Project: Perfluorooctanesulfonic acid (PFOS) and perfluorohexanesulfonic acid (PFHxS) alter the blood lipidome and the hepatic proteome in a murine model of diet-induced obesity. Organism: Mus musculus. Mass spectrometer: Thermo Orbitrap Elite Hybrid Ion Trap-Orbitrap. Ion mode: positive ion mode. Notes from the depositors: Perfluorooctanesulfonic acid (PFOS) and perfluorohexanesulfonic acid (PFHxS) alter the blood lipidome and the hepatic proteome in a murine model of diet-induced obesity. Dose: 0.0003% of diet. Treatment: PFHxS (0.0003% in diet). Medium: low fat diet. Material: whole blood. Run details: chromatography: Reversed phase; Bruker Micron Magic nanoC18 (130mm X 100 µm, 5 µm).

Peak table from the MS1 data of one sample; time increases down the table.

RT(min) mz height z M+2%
13.94 452.870 1.5e3 - -
13.94 425.215 6.8e2 - -
13.97 653.143 7.0e2 - -
14.02 418.995 1.1e3 - -
14.07 392.288 1.1e3 - -
14.07 476.199 6.8e2 - -
14.11 787.781 6.9e2 - -
14.26 369.129 1.3e3 - -
14.33 617.137 7.3e2 - -
14.33 481.834 6.5e2 - -
14.33 544.117 6.1e2 - -
14.36 703.808 6.7e2 - -
14.40 793.798 7.0e2 - -
14.43 1144.767 8.9e2 - -
14.57 395.080 6.3e2 - -
14.72 703.808 7.6e2 - -
14.81 600.868 7.9e2 - -
14.81 464.894 7.0e2 - -
14.84 566.812 7.0e2 - -
14.89 407.096 1.1e3 - -
15.01 742.800 7.4e2 - -
15.07 392.288 1.0e3 - -
15.15 981.775 6.1e2 - -
15.25 1144.769 7.2e2 - -
15.37 962.779 6.9e2 - -
15.40 618.830 6.6e2 - -
15.49 703.808 7.0e2 - -
15.49 724.831 6.9e2 - -
15.58 614.179 6.1e2 - -
15.63 369.122 8.5e2 - -
15.66 356.073 2.0e3 - -
15.66 394.301 1.3e3 - -
15.66 1240.747 8.9e2 - -
15.66 651.806 8.1e2 - -
15.66 588.856 7.3e2 - -
15.70 392.288 9.8e2 - -
15.72 690.829 7.1e2 - -
15.83 743.193 8.0e2 - -
15.87 784.824 6.7e2 - -
15.90 702.803 1.0e3 - -
15.90 566.828 9.5e2 - -
15.90 594.852 7.7e2 - -
15.92 793.798 7.1e2 - -
15.92 624.847 6.9e2 - -
15.92 844.795 6.8e2 - -
15.94 821.820 7.9e2 - -
15.94 754.805 7.7e2 - -
15.97 896.797 7.8e2 - -
15.99 1110.788 1.1e3 - -
15.99 653.143 6.5e2 - -
16.02 436.870 8.6e2 - -
16.02 469.329 6.9e2 - -
16.02 469.082 6.7e2 - -
16.04 787.781 6.5e2 - -
16.09 1144.769 8.1e2 - -
16.21 1008.793 1.1e3 - -
16.39 1059.790 1.3e3 - -
16.39 360.032 8.6e2 - -
16.39 839.841 7.8e2 - -
16.42 760.822 9.2e2 - -
16.42 1138.751 6.9e2 - -
16.47 430.888 5.9e3 - -
16.47 432.885 4.2e3 1 60
16.47 428.891 2.9e3 - -
16.47 452.870 2.0e3 - -
16.47 454.867 1.3e3 - -
16.47 450.873 1.1e3 - -
16.47 469.329 6.6e2 - -
16.62 1195.766 7.9e2 - -
16.62 1240.747 6.9e2 - -
16.68 689.158 7.3e2 - -
16.70 653.143 6.1e2 - -
16.77 673.833 6.2e2 - -
16.80 793.798 6.2e2 - -
16.85 430.888 1.1e4 1 76
16.85 428.891 4.7e3 - -
16.85 434.882 4.4e3 - -
16.85 393.298 4.2e3 - -
16.85 452.870 2.9e3 - -
16.85 454.867 2.3e3 - -
16.85 450.873 1.5e3 - -
16.85 436.879 1.4e3 - -
16.85 392.288 1.1e3 - -
16.87 597.152 6.1e2 - -
16.92 697.850 6.7e2 - -
16.94 359.064 6.1e2 - -
16.97 350.987 6.1e2 - -
17.01 974.813 1.7e3 - -
17.04 1104.771 1.0e3 - -
17.04 890.780 6.2e2 - -
17.06 522.114 7.4e2 - -
17.15 1189.749 8.1e2 - -
17.15 624.847 6.6e2 - -
17.17 696.846 4.4e3 - -
17.17 389.178 2.0e3 - -
17.20 430.914 4.7e3 - -
17.20 1002.776 8.6e2 - -
17.20 561.875 6.3e2 - -
17.22 702.863 2.8e3 - -
17.22 743.194 6.2e2 - -
17.24 917.798 1.6e3 - -
17.24 845.799 7.5e2 - -
17.27 356.073 1.8e3 - -
17.32 923.815 2.0e3 - -
17.32 481.834 7.8e2 - -
17.32 784.824 6.4e2 - -
17.34 968.795 1.7e3 - -
17.39 832.821 2.5e3 - -
17.39 1240.747 6.8e2 - -
17.43 566.888 3.5e3 - -
17.43 350.187 7.4e2 - -
17.43 359.064 7.0e2 - -
17.48 385.293 6.1e2 - -
17.55 1195.766 6.9e2 - -
17.55 395.062 6.4e2 - -
17.58 432.885 5.7e3 - -
17.58 452.870 2.0e3 - -
17.58 371.316 2.0e3 - -
17.58 394.301 9.3e2 - -
17.58 450.873 9.0e2 - -
17.60 392.288 9.5e2 - -
17.60 469.329 6.9e2 - -
17.62 838.778 6.1e2 - -
17.62 653.143 6.0e2 - -
17.65 576.844 7.1e2 - -
17.65 816.214 6.1e2 - -
17.67 838.838 3.0e3 - -
17.67 655.122 6.4e2 - -
17.70 430.888 9.2e3 - -
17.70 428.891 4.5e3 - -
17.70 434.882 3.5e3 - -
17.70 452.870 2.2e3 - -
17.70 454.867 1.7e3 - -
17.70 436.880 8.7e2 - -
17.70 456.864 7.9e2 - -
17.72 981.775 6.0e2 - -
17.77 673.833 7.0e2 - -
17.82 388.254 6.8e2 - -
17.92 743.193 6.8e2 - -
17.96 430.888 5.5e3 - -
17.96 454.867 1.1e3 - -
17.99 428.891 2.9e3 - -
17.99 434.882 1.6e3 - -
17.99 452.870 1.1e3 - -
17.99 450.873 6.4e2 - -
18.01 697.850 7.8e2 - -
18.18 760.220 6.4e2 - -
18.22 653.143 7.1e2 - -
18.22 1144.768 6.8e2 - -
18.24 424.897 1.6e3 - -
18.24 537.858 8.5e2 - -
18.24 469.081 8.2e2 - -
18.24 962.779 6.2e2 - -
18.28 428.249 1.0e3 - -
18.30 433.204 4.6e3 1 -
18.33 411.223 2.4e3 1 -
18.35 512.874 6.6e2 - -
18.40 601.088 9.8e2 - -
18.45 371.316 1.9e3 1 -
18.45 582.103 8.5e2 - -
18.45 476.199 6.1e2 - -
18.49 393.209 5.2e3 1 -
18.49 371.228 5.2e3 1 -
18.49 388.254 4.0e3 1 -
18.49 360.032 6.5e2 - -
18.57 1195.766 6.9e2 - -
18.59 651.866 2.8e3 - -
18.69 896.797 6.1e2 - -
18.72 838.778 6.3e2 - -
18.74 866.802 1.3e3 - -
18.74 483.076 6.2e2 - -
18.76 781.824 2.6e3 - -
18.76 1053.774 1.1e3 - -
18.76 1144.769 6.6e2 - -
18.76 788.845 6.1e2 - -
18.79 430.888 6.9e3 - -
18.79 432.885 5.2e3 - -
18.79 428.891 3.2e3 - -
18.79 434.882 2.6e3 - -
18.79 452.870 1.6e3 - -
18.79 454.867 1.5e3 - -
18.79 392.288 1.2e3 - -
18.79 450.873 7.1e2 - -
18.79 784.824 7.0e2 - -
18.79 733.826 6.3e2 - -
18.89 407.189 8.1e2 - -
18.92 614.179 6.7e2 - -
18.96 787.841 2.9e3 - -
18.96 433.205 8.1e2 - -
19.02 645.849 3.3e3 - -
19.02 597.152 6.2e2 - -
19.05 560.871 4.1e3 - -
19.11 392.288 7.8e2 - -
19.16 376.259 7.2e2 - -
19.18 703.808 8.3e2 - -
19.18 588.856 8.3e2 - -
19.20 957.795 6.4e2 - -
19.23 472.275 2.9e3 1 -
19.25 455.249 4.1e3 1 -
19.25 522.113 6.7e2 - -
